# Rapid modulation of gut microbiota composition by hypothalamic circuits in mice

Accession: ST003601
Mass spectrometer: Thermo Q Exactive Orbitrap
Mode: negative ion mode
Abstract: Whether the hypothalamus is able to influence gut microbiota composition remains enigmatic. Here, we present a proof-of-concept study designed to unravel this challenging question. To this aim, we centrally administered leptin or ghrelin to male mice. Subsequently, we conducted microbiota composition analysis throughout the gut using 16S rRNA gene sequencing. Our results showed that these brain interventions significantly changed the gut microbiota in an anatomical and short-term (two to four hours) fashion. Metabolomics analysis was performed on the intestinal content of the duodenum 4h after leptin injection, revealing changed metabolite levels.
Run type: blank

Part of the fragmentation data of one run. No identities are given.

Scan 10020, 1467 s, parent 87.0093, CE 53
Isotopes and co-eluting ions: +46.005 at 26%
Large (> 20 %): [70.9663,67.7418,51.4131]

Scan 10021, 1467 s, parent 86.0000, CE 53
Large (> 20 %): [86.0000,66.6149,66.2782,55.8752]

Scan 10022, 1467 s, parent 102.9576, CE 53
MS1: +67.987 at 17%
Large (> 20 %): [91.9521,83.1632,67.1945,60.1458,51.8939]

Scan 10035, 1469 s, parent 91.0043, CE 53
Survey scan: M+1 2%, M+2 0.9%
Large (> 20 %): [87.1726,82.4555,72.1621,70.9312,67.9976,66.8373,53.1568]

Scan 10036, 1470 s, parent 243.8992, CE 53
Large (> 20 %): [61.9883]

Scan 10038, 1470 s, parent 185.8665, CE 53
Large (> 20 %): [157.8853,139.8745,61.9883]
Small (≤ 20 %): [62.8099]

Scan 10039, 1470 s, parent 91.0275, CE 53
Large (> 20 %): [71.6560]

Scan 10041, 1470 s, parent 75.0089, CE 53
Large (> 20 %): [75.0090]
Small (≤ 20 %): [63.4394,62.8718,51.1917]

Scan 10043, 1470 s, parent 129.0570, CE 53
Large (> 20 %): [101.8267,91.9916,84.9438,61.8986]

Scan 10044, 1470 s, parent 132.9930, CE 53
Large (> 20 %): [96.9507,78.0682,68.9959]

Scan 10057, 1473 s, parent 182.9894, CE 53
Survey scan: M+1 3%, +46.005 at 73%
Large (> 20 %): [112.9871,68.9958]

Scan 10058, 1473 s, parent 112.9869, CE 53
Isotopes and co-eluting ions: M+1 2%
Large (> 20 %): [68.9958]
Small (≤ 20 %): [112.9870]

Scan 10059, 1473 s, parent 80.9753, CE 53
Large (> 20 %): [66.1780,63.2154,62.9267,57.7928]

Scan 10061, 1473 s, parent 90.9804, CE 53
Large (> 20 %): [62.8841,59.5010,53.7867]

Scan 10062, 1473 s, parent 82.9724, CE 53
Large (> 20 %): [64.7211,62.6162,57.3180]

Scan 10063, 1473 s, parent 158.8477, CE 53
Large (> 20 %): [124.9626,104.7811,83.3825,65.9711,63.9334,62.2028,60.5513,58.3210,54.5796,54.3395]

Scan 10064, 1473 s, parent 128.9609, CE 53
Large (> 20 %): [111.5999,91.9899,84.9438,50.4076]
Small (≤ 20 %): [109.2836,85.8579,85.1826,61.9855,55.8318,50.7495]

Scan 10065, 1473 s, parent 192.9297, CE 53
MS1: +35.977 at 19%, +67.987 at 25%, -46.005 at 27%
Large (> 20 %): [117.5992,114.7508,89.9269,74.7487,63.8247,55.8883,52.8475]

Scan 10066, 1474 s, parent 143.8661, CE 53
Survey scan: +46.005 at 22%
Large (> 20 %): [95.0900,91.9892,72.2982,67.1263,57.0620]

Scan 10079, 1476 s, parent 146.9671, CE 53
Large (> 20 %): [61.9884]

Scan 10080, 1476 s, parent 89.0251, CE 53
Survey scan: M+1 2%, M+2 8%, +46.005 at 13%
Large (> 20 %): [89.0252]
Small (≤ 20 %): [76.0456,71.0823,71.0139]

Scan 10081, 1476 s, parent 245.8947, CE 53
Large (> 20 %): [61.9884]

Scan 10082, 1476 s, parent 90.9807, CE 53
Large (> 20 %): [60.9686,59.5780,58.6948,58.4784,52.9779,51.0275]

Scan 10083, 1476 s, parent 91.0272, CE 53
Large (> 20 %): [83.4941,71.9395,59.6340]

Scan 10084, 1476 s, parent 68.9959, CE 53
Large (> 20 %): [59.7179]

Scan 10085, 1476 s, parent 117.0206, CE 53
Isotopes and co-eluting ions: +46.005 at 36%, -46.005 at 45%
Large (> 20 %): [117.0204,99.9269,91.9905,73.0298]
Small (≤ 20 %): [70.9097]

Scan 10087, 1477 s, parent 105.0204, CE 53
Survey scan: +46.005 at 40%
Large (> 20 %): [59.0138]
Small (≤ 20 %): [91.9893,85.1112,53.5802]

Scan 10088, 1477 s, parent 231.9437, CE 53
Large (> 20 %): [61.9884]
Small (≤ 20 %): [187.7986,175.7898,93.9351,91.9936]

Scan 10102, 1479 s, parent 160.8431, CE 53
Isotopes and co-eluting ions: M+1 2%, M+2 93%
Large (> 20 %): [160.8436]
Small (≤ 20 %): [116.9534,91.9933,70.0167]

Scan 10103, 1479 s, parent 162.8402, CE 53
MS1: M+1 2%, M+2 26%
Large (> 20 %): [162.8405]
Small (≤ 20 %): [128.8960,91.9897,61.9884,52.9893]

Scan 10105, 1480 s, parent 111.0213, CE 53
Large (> 20 %): [111.0213,103.5860,91.9917,76.5852]

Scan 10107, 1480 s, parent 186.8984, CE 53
Large (> 20 %): [122.8958,61.9883]
Small (≤ 20 %): [186.8988,91.9912]

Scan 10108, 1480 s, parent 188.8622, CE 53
Large (> 20 %): [160.8810,142.8698,124.8928,61.9883]
Small (≤ 20 %): [127.9280,94.0025,93.0407,87.9262]

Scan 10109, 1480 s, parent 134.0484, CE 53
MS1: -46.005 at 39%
Large (> 20 %): [134.0486,107.0380,93.0541,50.9948,50.9511]

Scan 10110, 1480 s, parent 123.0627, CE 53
Large (> 20 %): [120.2038,91.9895,76.9673,60.4540]

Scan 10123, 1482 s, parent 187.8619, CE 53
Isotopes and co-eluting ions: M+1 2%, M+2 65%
Large (> 20 %): [159.8799,141.8693,61.9883]
Small (≤ 20 %): [187.8623]

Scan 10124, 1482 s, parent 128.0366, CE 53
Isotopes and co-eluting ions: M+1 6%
Large (> 20 %): [128.0367]
Small (≤ 20 %): [91.9931,91.9882,67.0288]

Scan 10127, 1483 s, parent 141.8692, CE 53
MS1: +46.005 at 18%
Large (> 20 %): [119.2807,92.7252,91.9921,74.9577,68.3741,68.2051]

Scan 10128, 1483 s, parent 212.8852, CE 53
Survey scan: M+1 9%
Large (> 20 %): [120.9003,61.9884]
Small (≤ 20 %): [184.9041,91.9923]

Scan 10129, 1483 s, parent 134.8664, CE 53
Large (> 20 %): [134.8669,92.0264,89.0250,65.0147]
Small (≤ 20 %): [125.9528,106.8516,91.0038,66.0101]

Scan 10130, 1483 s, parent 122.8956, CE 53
Large (> 20 %): [97.8149,76.3527,75.5754,59.4970]

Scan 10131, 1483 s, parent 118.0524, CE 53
Large (> 20 %): [97.0603,55.6159,55.5666]

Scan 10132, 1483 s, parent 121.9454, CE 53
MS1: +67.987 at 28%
Large (> 20 %): [61.9883]
Small (≤ 20 %): [94.0305,55.9801,50.9261]

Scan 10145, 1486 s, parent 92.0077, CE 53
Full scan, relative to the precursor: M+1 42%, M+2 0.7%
Large (> 20 %): [61.6431,58.6318,57.2123,55.5946,55.4573]

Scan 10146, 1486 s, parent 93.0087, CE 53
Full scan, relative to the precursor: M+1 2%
Large (> 20 %): [93.0103,86.6986,62.6675,61.1289]

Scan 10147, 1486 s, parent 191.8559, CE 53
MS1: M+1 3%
Large (> 20 %): [163.8737,145.8636,61.9883]
Small (≤ 20 %): [182.0063,121.9749,91.9925]

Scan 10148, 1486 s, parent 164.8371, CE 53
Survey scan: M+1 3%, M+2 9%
Large (> 20 %): [164.8376]
Small (≤ 20 %): [124.9507,111.0138,69.9209,59.0093]

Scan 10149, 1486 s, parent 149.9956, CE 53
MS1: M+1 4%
Large (> 20 %): [149.9954,138.3911,127.2446,123.0263,122.5850,113.4694,98.4612,65.6420]

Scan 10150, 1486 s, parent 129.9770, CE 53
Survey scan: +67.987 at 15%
Large (> 20 %): [61.9883]

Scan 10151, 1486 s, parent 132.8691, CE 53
Large (> 20 %): [132.8694,68.9960]
Small (≤ 20 %): [123.9665,112.9865,91.9929,64.9328,63.9618]

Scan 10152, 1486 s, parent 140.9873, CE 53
Large (> 20 %): [97.1034,91.9935,91.9885,56.0442]

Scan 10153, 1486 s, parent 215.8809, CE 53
Large (> 20 %): [123.8962,122.8954,91.9925,61.9883]
Small (≤ 20 %): [187.8992,122.9784,105.1100,100.8863]

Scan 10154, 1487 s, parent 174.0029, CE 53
Large (> 20 %): [128.0364,91.9905,74.0873,61.9883]
Small (≤ 20 %): [84.0721,61.0645]

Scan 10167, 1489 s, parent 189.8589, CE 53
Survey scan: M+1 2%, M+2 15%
Large (> 20 %): [161.8771,143.8665,61.9883]
Small (≤ 20 %): [189.8589]

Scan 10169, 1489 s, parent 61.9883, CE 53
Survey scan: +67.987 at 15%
Large (> 20 %): [61.9883]

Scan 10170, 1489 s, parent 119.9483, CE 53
Large (> 20 %): [61.9883]
Small (≤ 20 %): [91.9905]

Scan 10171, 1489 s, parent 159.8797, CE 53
Large (> 20 %): [159.8798,141.8694,61.9885]
Small (≤ 20 %): [91.9900,62.9726,62.0884,51.9225]

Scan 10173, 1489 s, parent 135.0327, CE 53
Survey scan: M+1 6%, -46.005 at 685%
Large (> 20 %): [135.0325,92.0262,65.0146]
Small (≤ 20 %): [111.9362,89.0254,77.9994,74.1051,66.0100,58.0738]

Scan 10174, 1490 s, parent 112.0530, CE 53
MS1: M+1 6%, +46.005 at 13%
Large (> 20 %): [112.0531,91.9915]
Small (≤ 20 %): [110.1130,95.0032,56.0369]

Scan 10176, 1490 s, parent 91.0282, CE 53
Large (> 20 %): [62.9177,57.0629,56.6605,54.8746]
